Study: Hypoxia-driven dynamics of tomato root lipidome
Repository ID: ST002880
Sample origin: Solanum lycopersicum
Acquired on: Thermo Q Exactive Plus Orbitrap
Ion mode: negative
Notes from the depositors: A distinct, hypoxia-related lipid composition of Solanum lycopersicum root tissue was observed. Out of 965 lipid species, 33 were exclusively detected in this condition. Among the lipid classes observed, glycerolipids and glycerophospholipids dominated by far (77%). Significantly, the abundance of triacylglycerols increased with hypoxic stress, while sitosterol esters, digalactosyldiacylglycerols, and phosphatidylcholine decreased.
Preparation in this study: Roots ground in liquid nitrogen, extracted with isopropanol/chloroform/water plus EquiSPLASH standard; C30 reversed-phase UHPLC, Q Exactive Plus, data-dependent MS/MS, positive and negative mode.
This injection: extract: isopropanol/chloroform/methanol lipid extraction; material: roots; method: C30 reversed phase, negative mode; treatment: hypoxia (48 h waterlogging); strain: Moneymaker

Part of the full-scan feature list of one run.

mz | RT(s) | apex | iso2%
433.2362 | 159 | 5.0e4 | -
132.8726 | 160 | 4.9e4 | -
299.0958 | 162 | 1.5e5 | -
116.8864 | 162 | 7.3e4 | -
344.0934 | 163 | 1.5e5 | -
340.2035 | 165 | 1.1e5 | -
159.0405 | 165 | 4.8e4 | -
100.9245 | 167 | 5.1e5 | -
115.9607 | 167 | 1.3e5 | -
144.9801 | 167 | 9.1e4 | -
331.8288 | 167 | 5.0e4 | -
115.9270 | 167 | 4.9e4 | -
115.8790 | 168 | 1.6e5 | -
112.9802 | 168 | 9.0e4 | -
483.2731 | 168 | 8.7e4 | -
103.9299 | 168 | 6.4e4 | -
132.8722 | 168 | 5.0e4 | -
193.9306 | 173 | 1.1e5 | -
287.9037 | 173 | 1.0e5 | -
666.0604 | 178 | 1.2e5 | -
585.3047 | 179 | 9.1e4 | -
132.9280 | 179 | 4.9e4 | -
116.9238 | 181 | 1.1e5 | -
214.8589 | 181 | 8.3e4 | -
112.9978 | 181 | 6.0e4 | -
566.3465 | 183 | 1.4e5 | -
699.3813 | 184 | 5.0e4 | -
513.3325 | 186 | 6.0e4 | -
113.0231 | 190 | 1.7e5 | -
112.9802 | 192 | 7.8e4 | -
158.9815 | 194 | 7.2e4 | -
327.2543 | 194 | 4.9e4 | -
399.1270 | 195 | 1.8e5 | -
115.9154 | 195 | 1.6e5 | -
112.9459 | 195 | 7.5e4 | -
132.9150 | 195 | 5.4e4 | -
226.9782 | 197 | 1.5e5 | -
112.9809 | 197 | 9.8e4 | -
567.3500 | 198 | 5.1e4 | -
572.3842 | 200 | 2.2e5 | -
115.9155 | 200 | 1.9e5 | -
115.8791 | 200 | 1.3e5 | -
144.9165 | 200 | 1.3e5 | -
112.9803 | 200 | 1.0e5 | -
428.1298 | 200 | 6.5e4 | -
444.1247 | 201 | 3.7e5 | -
473.2829 | 201 | 1.4e5 | -
299.2018 | 201 | 1.1e5 | -
116.9235 | 201 | 8.0e4 | -
558.1019 | 201 | 6.9e4 | -
345.2073 | 201 | 6.6e4 | -
158.9092 | 201 | 5.3e4 | -
400.1307 | 203 | 4.9e4 | -
116.9682 | 204 | 6.3e4 | -
256.9064 | 206 | 2.3e5 | -
115.9152 | 206 | 1.6e5 | -
115.9602 | 206 | 1.4e5 | -
257.2124 | 206 | 5.8e4 | -
484.3318 | 208 | 3.9e5 | -
201.8489 | 208 | 6.4e4 | -
633.2681 | 208 | 4.9e4 | -
112.9885 | 209 | 7.8e4 | -
478.2941 | 209 | 7.8e4 | -
634.2673 | 209 | 6.8e4 | -
100.9246 | 211 | 4.9e5 | -
266.1845 | 211 | 3.8e5 | -
219.0710 | 211 | 2.3e5 | -
418.8763 | 211 | 1.1e5 | -
234.8197 | 211 | 5.3e4 | -
245.8488 | 211 | 5.3e4 | -
293.8699 | 212 | 1.6e5 | 40
295.2280 | 212 | 1.5e5 | -
163.8964 | 212 | 1.2e5 | -
319.8174 | 212 | 9.1e4 | -
116.8866 | 212 | 6.6e4 | -
181.8887 | 212 | 6.1e4 | -
466.2940 | 216 | 4.3e5 | -
147.9201 | 216 | 3.7e5 | -
219.1862 | 216 | 2.9e5 | -
524.2995 | 216 | 2.0e5 | -
183.8971 | 216 | 7.3e4 | -
342.8551 | 217 | 4.0e5 | -
513.3103 | 217 | 3.6e5 | -
341.8574 | 217 | 3.1e5 | -
557.3590 | 217 | 2.7e5 | -
244.8486 | 217 | 2.0e5 | -
557.3365 | 217 | 1.7e5 | -
343.8525 | 217 | 1.6e5 | -
339.2331 | 217 | 1.5e5 | -
194.0352 | 217 | 1.4e5 | -
335.9124 | 217 | 1.0e5 | -
601.3633 | 217 | 1.0e5 | -
371.8859 | 217 | 8.9e4 | -
409.2363 | 217 | 7.1e4 | -
718.4305 | 217 | 7.0e4 | -
112.9801 | 217 | 6.5e4 | -
260.9166 | 217 | 6.1e4 | -
202.9392 | 217 | 5.9e4 | -
491.7841 | 217 | 5.8e4 | -
580.3621 | 217 | 5.4e4 | -
200.8842 | 217 | 4.8e4 | -
219.1639 | 219 | 3.7e5 | -
219.2816 | 219 | 2.4e5 | -
340.8597 | 219 | 1.5e5 | -
219.0664 | 219 | 1.1e5 | -
219.1575 | 219 | 6.8e4 | -
645.3892 | 219 | 5.5e4 | -
219.1956 | 219 | 5.1e4 | -
219.1840 | 220 | 2.3e5 | -
144.9793 | 220 | 9.5e4 | -
234.1577 | 222 | 1.6e5 | -
130.9278 | 223 | 3.8e5 | -
299.7765 | 223 | 8.0e4 | -
144.8668 | 228 | 9.5e4 | -
116.9685 | 228 | 6.8e4 | -
112.9978 | 233 | 7.7e4 | -
289.8466 | 234 | 5.3e4 | -
130.9278 | 236 | 3.8e5 | -
116.9226 | 238 | 5.5e4 | -
193.0343 | 241 | 4.9e4 | -
115.9153 | 242 | 1.7e5 | -
144.8654 | 242 | 1.1e5 | -
112.9803 | 242 | 7.3e4 | -
415.8815 | 242 | 6.3e4 | -
130.9277 | 243 | 4.1e5 | -
115.8792 | 243 | 1.4e5 | -
116.8865 | 243 | 7.3e4 | -
112.9453 | 243 | 7.3e4 | -
193.9306 | 245 | 1.0e5 | -
172.0970 | 246 | 7.7e4 | -
137.8907 | 246 | 6.8e4 | -
116.9237 | 248 | 1.1e5 | -
100.9245 | 251 | 4.7e5 | -
144.8656 | 251 | 1.1e5 | -
144.9312 | 251 | 5.1e4 | -
115.9155 | 253 | 1.8e5 | -
176.9124 | 253 | 1.7e5 | -
158.9689 | 256 | 6.3e4 | -
130.9277 | 257 | 4.1e5 | -
144.9173 | 257 | 9.4e4 | -
158.9813 | 257 | 8.1e4 | -
550.1456 | 257 | 5.8e4 | -
144.9283 | 259 | 1.4e5 | -
422.1406 | 259 | 1.3e5 | -
144.9795 | 259 | 1.0e5 | -
377.1428 | 259 | 9.4e4 | -
158.9676 | 259 | 7.1e4 | -
158.9805 | 259 | 5.3e4 | -
271.2281 | 263 | 3.3e5 | -
144.8670 | 263 | 8.0e4 | -
116.8868 | 265 | 7.0e4 | -
277.8748 | 265 | 5.4e4 | -
193.0344 | 266 | 4.9e4 | -
112.9810 | 269 | 6.7e4 | -
112.9802 | 270 | 8.6e4 | -
130.0497 | 270 | 6.8e4 | -
365.2367 | 270 | 6.0e4 | -
121.0282 | 272 | 2.3e5 | -
737.3970 | 275 | 2.4e5 | 15
158.9811 | 275 | 5.1e4 | -
327.1270 | 277 | 1.1e5 | -
112.9453 | 277 | 7.3e4 | -
372.1246 | 278 | 1.7e5 | -
116.9236 | 280 | 9.7e4 | -
100.9245 | 284 | 4.7e5 | -
115.8782 | 284 | 1.2e5 | -
144.9776 | 284 | 7.6e4 | -
202.8568 | 284 | 7.2e4 | -
115.9153 | 285 | 1.6e5 | -
116.9237 | 285 | 9.4e4 | -
111.0075 | 285 | 5.9e4 | -
144.9305 | 287 | 5.0e4 | -
188.1002 | 289 | 1.0e5 | -
116.9690 | 289 | 5.7e4 | -
144.9163 | 290 | 1.1e5 | -
204.8820 | 290 | 5.1e4 | -
205.8391 | 290 | 4.9e4 | -
568.3623 | 294 | 1.5e5 | -
144.9789 | 294 | 9.6e4 | -
112.9977 | 294 | 6.4e4 | -
115.9153 | 295 | 1.5e5 | -
144.9166 | 295 | 1.2e5 | -
144.9173 | 295 | 1.1e5 | -
371.8858 | 295 | 7.8e4 | -
131.9144 | 297 | 3.3e5 | -
134.0460 | 298 | 9.3e4 | -
193.0377 | 304 | 8.8e4 | -
112.9801 | 304 | 7.4e4 | -
417.8760 | 308 | 2.8e5 | -
480.3099 | 308 | 1.6e5 | -
285.2437 | 308 | 7.6e4 | -
116.9691 | 309 | 6.0e4 | -
100.9246 | 311 | 4.9e5 | -
115.8793 | 311 | 1.5e5 | -
116.8867 | 311 | 7.8e4 | -
116.9315 | 312 | 8.7e4 | -
112.9977 | 312 | 5.9e4 | -
134.9206 | 314 | 2.4e5 | -
116.9238 | 314 | 1.2e5 | -
100.9246 | 315 | 4.6e5 | -
115.9608 | 315 | 1.2e5 | -
144.9165 | 319 | 1.2e5 | -
112.9802 | 320 | 1.1e5 | -
779.4074 | 321 | 2.5e5 | -
471.3329 | 321 | 5.3e4 | -
538.1335 | 321 | 5.1e4 | -
130.9278 | 327 | 4.0e5 | -
113.0231 | 327 | 1.9e5 | -
115.9596 | 327 | 1.6e5 | -
144.9788 | 327 | 9.9e4 | -
116.9679 | 327 | 7.6e4 | -
112.9805 | 329 | 1.4e5 | -
190.9276 | 329 | 1.1e5 | -
116.9237 | 329 | 1.1e5 | -
115.9153 | 330 | 1.7e5 | -
158.9676 | 330 | 1.5e5 | -
158.9814 | 330 | 1.5e5 | -
349.2421 | 330 | 1.3e5 | -
383.2594 | 330 | 7.9e4 | -
159.9818 | 330 | 7.6e4 | -
375.2754 | 330 | 6.7e4 | -
226.9782 | 332 | 2.9e5 | -
160.9783 | 332 | 2.2e5 | -
159.0392 | 332 | 1.1e5 | -
158.9800 | 332 | 9.1e4 | -
112.9463 | 332 | 6.3e4 | -
100.9447 | 332 | 6.2e4 | -
424.1563 | 333 | 5.3e5 | -
379.1585 | 333 | 3.6e5 | -
279.2331 | 333 | 9.7e4 | -
112.9977 | 333 | 6.6e4 | -
340.2365 | 333 | 6.5e4 | -
325.2386 | 333 | 6.0e4 | -
408.3350 | 333 | 5.8e4 | -
150.8885 | 333 | 5.8e4 | -
158.9834 | 333 | 5.5e4 | -
158.9113 | 333 | 5.4e4 | -
100.9246 | 340 | 5.0e5 | -
313.2387 | 340 | 1.6e5 | -
101.9400 | 341 | 2.3e5 | -
386.1406 | 341 | 9.2e4 | -
341.1427 | 341 | 7.6e4 | -
144.8657 | 343 | 1.1e5 | -
112.9806 | 343 | 9.8e4 | -
132.8725 | 343 | 4.9e4 | -
147.9201 | 344 | 3.3e5 | -
115.8786 | 344 | 1.6e5 | -
193.9307 | 344 | 1.0e5 | -
134.9206 | 346 | 2.5e5 | -
615.3151 | 346 | 6.5e4 | -
163.9209 | 346 | 6.3e4 | -
265.1445 | 348 | 2.8e5 | -
115.9152 | 348 | 1.9e5 | -
112.9805 | 348 | 9.8e4 | -
159.0409 | 348 | 6.6e4 | -
144.9306 | 348 | 5.6e4 | -
116.9692 | 349 | 6.4e4 | -
257.9086 | 352 | 2.4e5 | -
100.9246 | 354 | 4.7e5 | -
144.9168 | 354 | 1.3e5 | -
112.9977 | 354 | 7.9e4 | -
163.8964 | 354 | 7.0e4 | -
305.8969 | 354 | 5.6e4 | -
148.9379 | 355 | 1.2e5 | -
299.2593 | 357 | 8.6e4 | -
145.0495 | 358 | 3.4e5 | -
115.8793 | 358 | 1.4e5 | -
457.3175 | 358 | 5.9e4 | -
448.1561 | 361 | 1.4e5 | -
403.1585 | 361 | 8.2e4 | -
115.9609 | 365 | 9.7e4 | -
489.7883 | 368 | 5.5e4 | -
144.8670 | 369 | 7.9e4 | -
112.9462 | 369 | 7.3e4 | -
116.8871 | 369 | 6.5e4 | -
112.9977 | 369 | 6.0e4 | -
112.9809 | 372 | 8.0e4 | -
100.9245 | 374 | 4.9e5 | -
113.0230 | 374 | 1.4e5 | -
144.9785 | 374 | 8.9e4 | -
127.0389 | 376 | 8.8e4 | -
213.9181 | 376 | 8.7e4 | -
193.9306 | 377 | 9.1e4 | -
214.9089 | 377 | 9.1e4 | -
144.9167 | 379 | 1.2e5 | -
241.9135 | 379 | 5.1e4 | -
299.7765 | 379 | 5.0e4 | -
131.9144 | 380 | 3.1e5 | -
147.9201 | 380 | 3.1e5 | -
115.9152 | 380 | 1.7e5 | -
210.9159 | 380 | 1.2e5 | -
471.3328 | 380 | 1.1e5 | -
158.9677 | 380 | 7.4e4 | -
293.8699 | 383 | 8.1e4 | -
335.9123 | 383 | 6.7e4 | -
287.9037 | 385 | 6.8e4 | -
371.8860 | 385 | 4.9e4 | -
116.9237 | 386 | 7.9e4 | -
112.9977 | 386 | 6.2e4 | -
100.9246 | 389 | 4.7e5 | -
299.2593 | 389 | 1.0e5 | -
193.9307 | 389 | 8.6e4 | -
206.8827 | 389 | 7.4e4 | -
211.0794 | 391 | 1.6e5 | -
158.8921 | 391 | 4.9e4 | -
144.9165 | 392 | 1.1e5 | -
158.9667 | 392 | 8.3e4 | -
112.9975 | 392 | 5.1e4 | -
130.9278 | 394 | 3.3e5 | -
112.9801 | 397 | 1.4e5 | -
158.9801 | 397 | 1.1e5 | -
437.2059 | 397 | 7.9e4 | -
158.9897 | 400 | 5.9e4 | -
501.3141 | 403 | 1.6e5 | -
115.9156 | 403 | 1.4e5 | -
146.9209 | 405 | 3.6e5 | -
655.1595 | 405 | 8.7e4 | -
485.3487 | 407 | 4.7e5 | -
112.9450 | 407 | 1.3e5 | -
158.9814 | 407 | 1.3e5 | -
158.9090 | 407 | 1.1e5 | -
113.0240 | 407 | 1.1e5 | -
339.2331 | 408 | 4.3e5 | -
514.1331 | 408 | 1.8e5 | -
112.9803 | 408 | 1.7e5 | -
255.2330 | 408 | 1.6e5 | -
112.9809 | 408 | 1.5e5 | -
248.9603 | 408 | 1.3e5 | -
383.2592 | 408 | 1.0e5 | -
144.9587 | 408 | 8.7e4 | -
656.1601 | 408 | 7.5e4 | -
384.1613 | 408 | 6.7e4 | -
353.1640 | 408 | 6.6e4 | -
483.1958 | 408 | 5.1e4 | -
243.0519 | 410 | 1.3e5 | -
158.9690 | 410 | 1.3e5 | -
301.2386 | 410 | 1.0e5 | -
398.1615 | 410 | 8.5e4 | -
158.9834 | 410 | 5.2e4 | -
115.9607 | 411 | 1.2e5 | -
159.0403 | 411 | 9.0e4 | -
490.7861 | 411 | 7.4e4 | -
116.9690 | 411 | 6.5e4 | -
146.9223 | 413 | 3.5e5 | -
115.8793 | 415 | 1.3e5 | -
144.8653 | 415 | 8.5e4 | -
148.9380 | 416 | 1.4e5 | -
193.9306 | 416 | 8.8e4 | -
112.9977 | 418 | 5.0e4 | -
112.9805 | 419 | 1.3e5 | -
115.9154 | 421 | 1.5e5 | -
500.3678 | 422 | 4.5e5 | -
655.1594 | 422 | 6.5e4 | -
641.4273 | 422 | 4.9e4 | -
260.8991 | 424 | 1.3e5 | -
381.1741 | 426 | 4.3e5 | -
281.2487 | 426 | 1.0e5 | -
596.3936 | 426 | 1.0e5 | -
540.1487 | 426 | 9.2e4 | -
127.0389 | 426 | 8.9e4 | -
613.3958 | 426 | 7.0e4 | -
113.0232 | 427 | 1.8e5 | -
501.3703 | 427 | 8.6e4 | -
327.2544 | 427 | 8.4e4 | -
597.1891 | 427 | 5.7e4 | -
115.9154 | 430 | 1.5e5 | -
115.9596 | 430 | 1.3e5 | -
193.9306 | 430 | 7.4e4 | -
160.8916 | 432 | 1.1e5 | -
144.9792 | 432 | 8.4e4 | -
213.9182 | 432 | 8.1e4 | -
371.8859 | 434 | 5.8e4 | -
158.8921 | 434 | 5.2e4 | -
115.8781 | 435 | 1.2e5 | -
112.9978 | 435 | 5.2e4 | -
335.9123 | 436 | 7.6e4 | -
144.9165 | 438 | 1.0e5 | -
418.8764 | 438 | 1.0e5 | -
112.9809 | 438 | 9.9e4 | -
508.3409 | 441 | 3.2e5 | -
144.9796 | 441 | 9.5e4 | -
112.9976 | 441 | 5.4e4 | -
132.9718 | 441 | 5.1e4 | -
259.9007 | 442 | 5.0e5 | -
130.9278 | 442 | 3.9e5 | -
201.8585 | 442 | 3.3e5 | -
115.9159 | 442 | 2.0e5 | -
198.8638 | 442 | 1.5e5 | -
116.9238 | 442 | 1.3e5 | -
244.8487 | 442 | 1.1e5 | -
116.9315 | 442 | 8.0e4 | -
176.9124 | 445 | 2.0e5 | -
627.4119 | 445 | 9.1e4 | -
112.9802 | 449 | 1.6e5 | -
115.9604 | 449 | 1.5e5 | -
369.1739 | 449 | 9.5e4 | -
116.9688 | 449 | 8.6e4 | -
525.3796 | 450 | 8.0e4 | -
158.9898 | 450 | 5.1e4 | -
115.9152 | 452 | 1.7e5 | -
